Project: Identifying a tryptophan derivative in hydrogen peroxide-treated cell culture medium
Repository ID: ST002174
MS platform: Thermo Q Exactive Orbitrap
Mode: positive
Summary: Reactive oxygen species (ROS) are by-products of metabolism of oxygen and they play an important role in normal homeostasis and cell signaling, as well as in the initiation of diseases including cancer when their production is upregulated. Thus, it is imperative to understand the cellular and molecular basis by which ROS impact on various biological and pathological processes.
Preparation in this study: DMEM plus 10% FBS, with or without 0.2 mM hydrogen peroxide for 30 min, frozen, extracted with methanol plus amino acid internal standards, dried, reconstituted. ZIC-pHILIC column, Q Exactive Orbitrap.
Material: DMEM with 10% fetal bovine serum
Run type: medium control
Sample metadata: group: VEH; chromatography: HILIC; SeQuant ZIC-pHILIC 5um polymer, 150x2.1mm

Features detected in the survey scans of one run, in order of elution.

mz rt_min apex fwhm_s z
220.178 6.17 7.0e4 12 1
276.125 6.17 5.5e4 37 -
280.133 6.17 4.1e4 34 -
215.138 6.17 4.1e4 55 -
178.053 6.17 4.0e4 24 -
120.102 6.17 3.7e4 19 -
391.959 6.17 3.6e4 80 -
139.131 6.17 3.6e4 21 -
81.045 6.17 3.3e4 48 -
453.186 6.17 3.1e4 20 -
474.892 6.17 2.6e4 60 -
160.097 6.20 1.9e5 30 1
136.091 6.20 5.1e4 11 -
136.033 6.20 4.5e4 9 -
346.073 6.20 4.1e4 21 -
182.056 6.20 2.8e4 23 -
182.060 6.22 3.0e4 19 -
144.950 6.22 2.9e4 40 -
158.117 6.26 1.8e5 20 -
144.065 6.26 7.1e4 55 -
172.152 6.26 6.7e4 29 -
137.059 6.28 6.9e4 16 -
212.149 6.28 6.3e4 19 -
212.038 6.31 7.3e4 15 -
136.032 6.31 6.3e4 13 -
112.062 6.31 3.8e4 16 -
328.138 6.33 7.8e4 30 1
237.086 6.35 2.1e5 20 -
219.076 6.35 4.2e4 21 -
290.122 6.35 4.1e4 25 -
238.074 6.35 4.0e4 27 -
141.051 6.35 3.9e4 84 -
90.055 6.37 1.6e5 23 -
137.046 6.40 3.9e4 17 -
138.055 6.40 3.2e4 32 -
192.086 6.42 7.2e4 22 -
226.068 6.42 2.9e4 18 -
218.936 6.42 2.6e4 39 -
146.081 6.44 1.7e5 11 -
182.102 6.44 1.5e5 20 -
166.072 6.44 9.5e4 12 -
400.886 6.44 5.1e4 65 -
350.120 6.44 3.9e4 23 -
221.148 6.44 3.7e4 18 -
218.138 6.46 3.2e5 19 1
74.061 6.46 1.7e5 68 -
165.076 6.46 8.8e4 20 -
142.086 6.46 5.4e4 32 -
115.070 6.46 4.6e4 17 -
149.082 6.46 4.4e4 32 -
186.076 6.46 3.3e4 21 -
146.117 6.49 7.6e4 33 -
165.086 6.49 4.3e4 20 -
175.107 6.49 3.0e4 15 -
167.092 6.51 2.6e5 11 -
185.110 6.58 3.2e5 21 -
158.081 6.58 5.9e4 24 -
176.092 6.58 5.6e4 25 -
300.120 6.58 3.7e4 26 -
145.133 6.61 1.1e5 10 -
128.101 6.61 9.3e4 4 -
175.144 6.61 2.8e4 8 -
250.042 6.63 4.9e4 31 -
120.104 6.65 2.4e5 5 -
187.144 6.65 5.4e4 13 -
258.169 6.65 3.5e4 17 -
167.106 6.65 2.8e4 25 -
120.105 6.67 1.6e5 7 -
208.063 6.67 8.8e4 21 -
330.059 6.67 4.4e4 16 -
115.050 6.67 3.4e4 14 -
315.157 6.67 3.0e4 61 -
241.154 6.69 1.2e5 29 -
316.136 6.69 7.7e4 23 -
229.154 6.69 4.2e4 16 -
150.076 6.69 3.7e4 20 -
168.068 6.69 3.1e4 27 -
165.932 6.69 2.9e4 7 -
166.202 6.72 2.0e5 6 1
162.076 6.72 1.5e5 25 1
276.143 6.72 9.4e4 38 -
120.152 6.72 8.6e4 10 -
166.163 6.72 7.1e4 8 -
255.144 6.72 5.0e4 24 -
209.068 6.72 4.0e4 29 -
245.059 6.72 3.8e4 27 -
192.068 6.72 2.7e4 10 -
74.108 6.72 2.7e4 32 -
171.138 6.72 2.6e4 30 -
149.023 6.74 3.2e5 24 -
165.969 6.74 2.6e5 16 -
91.055 6.74 2.3e5 8 -
210.133 6.74 1.3e5 15 -
188.031 6.74 1.2e5 20 -
148.039 6.74 1.2e5 20 -
120.009 6.74 1.1e5 7 -
172.116 6.74 1.0e5 29 -
175.986 6.74 8.5e4 7 -
182.081 6.74 7.5e4 15 -
98.985 6.74 6.8e4 20 -
176.240 6.74 6.8e4 16 -
220.155 6.74 5.8e4 19 -
760.583 6.74 5.8e4 10 -
103.073 6.74 5.2e4 11 -
121.065 6.74 4.7e4 16 -
404.217 6.74 4.6e4 15 -
120.033 6.74 4.3e4 15 -
166.117 6.74 4.3e4 14 -
175.152 6.74 3.6e4 18 -
122.081 6.74 3.3e4 19 -
300.289 6.74 3.2e4 32 -
145.013 6.74 3.1e4 23 -
164.981 6.74 3.1e4 8 -
377.173 6.77 1.9e5 19 1
166.203 6.77 1.7e5 6 1
120.153 6.77 7.5e4 8 -
341.155 6.77 6.7e4 16 -
93.070 6.77 6.4e4 16 -
148.075 6.77 5.2e4 19 -
105.070 6.77 5.2e4 19 -
150.063 6.77 5.1e4 16 -
397.110 6.77 4.9e4 19 -
363.088 6.77 4.8e4 25 -
421.137 6.77 4.7e4 21 -
528.240 6.77 4.3e4 10 -
363.173 6.77 4.1e4 16 -
449.219 6.77 3.6e4 21 -
353.431 6.77 3.5e4 18 -
186.937 6.77 2.7e4 15 -
83.075 6.77 2.6e4 10 -
91.055 6.79 2.6e5 11 -
115.087 6.79 2.4e5 15 1
101.071 6.79 1.8e5 5 -
129.131 6.79 1.5e5 11 -
198.095 6.79 1.4e5 17 -
194.084 6.79 1.2e5 27 -
140.082 6.79 1.1e5 5 -
110.078 6.79 6.3e4 9 -
353.146 6.79 6.3e4 13 -
270.108 6.79 5.5e4 13 -
87.056 6.79 4.8e4 8 -
85.077 6.79 4.5e4 15 -
89.071 6.79 4.0e4 13 -
467.187 6.79 3.7e4 19 -
166.681 6.79 3.5e4 19 -
138.066 6.79 3.2e4 5 -
244.648 6.79 2.8e4 19 -
544.216 6.79 2.6e4 10 -
190.086 6.81 2.2e5 18 -
331.164 6.81 1.7e5 13 1
366.130 6.81 7.6e4 16 -
126.066 6.81 7.5e4 24 -
301.171 6.81 4.7e4 22 -
161.107 6.81 4.6e4 15 -
186.123 6.81 4.5e4 103 -
165.494 6.81 4.1e4 16 -
286.085 6.81 3.7e4 21 -
461.626 6.81 3.6e4 19 -
226.195 6.81 3.4e4 20 -
279.256 6.81 3.4e4 15 -
163.098 6.81 2.8e4 10 -
165.499 6.81 2.6e4 16 -
168.065 6.81 2.6e4 24 -
167.083 6.83 2.8e5 18 1
331.128 6.83 2.0e5 18 1
217.139 6.83 1.9e5 12 -
124.085 6.83 1.8e5 16 -
220.077 6.83 1.6e5 24 -
341.191 6.83 1.5e5 13 -
244.063 6.83 1.4e5 19 -
114.073 6.83 1.3e5 17 -
158.090 6.83 1.3e5 17 -
121.078 6.83 1.2e5 16 -
140.079 6.83 1.2e5 18 -
204.122 6.83 1.1e5 24 -
152.107 6.83 8.9e4 17 -
223.033 6.83 8.8e4 21 -
174.106 6.83 8.6e4 15 -
310.258 6.83 8.2e4 29 -
387.200 6.83 7.2e4 19 -
199.116 6.83 6.3e4 14 -
102.047 6.83 4.7e4 19 -
190.049 6.83 4.7e4 17 -
226.023 6.83 4.4e4 23 -
904.781 6.83 4.0e4 12 -
279.253 6.83 3.8e4 18 -
157.080 6.83 3.7e4 16 -
628.325 6.83 3.7e4 19 -
133.843 6.83 3.1e4 14 -
158.081 6.83 3.1e4 29 -
166.675 6.83 3.0e4 16 -
351.219 6.83 2.9e4 12 -
88.357 6.83 2.9e4 17 -
445.164 6.83 2.7e4 21 -
120.105 6.85 3.5e5 9 1
212.038 6.85 2.0e5 22 -
205.118 6.85 6.3e4 16 -
302.123 6.85 4.0e4 10 -
159.112 6.85 3.6e4 28 -
77.039 6.85 2.9e4 13 -
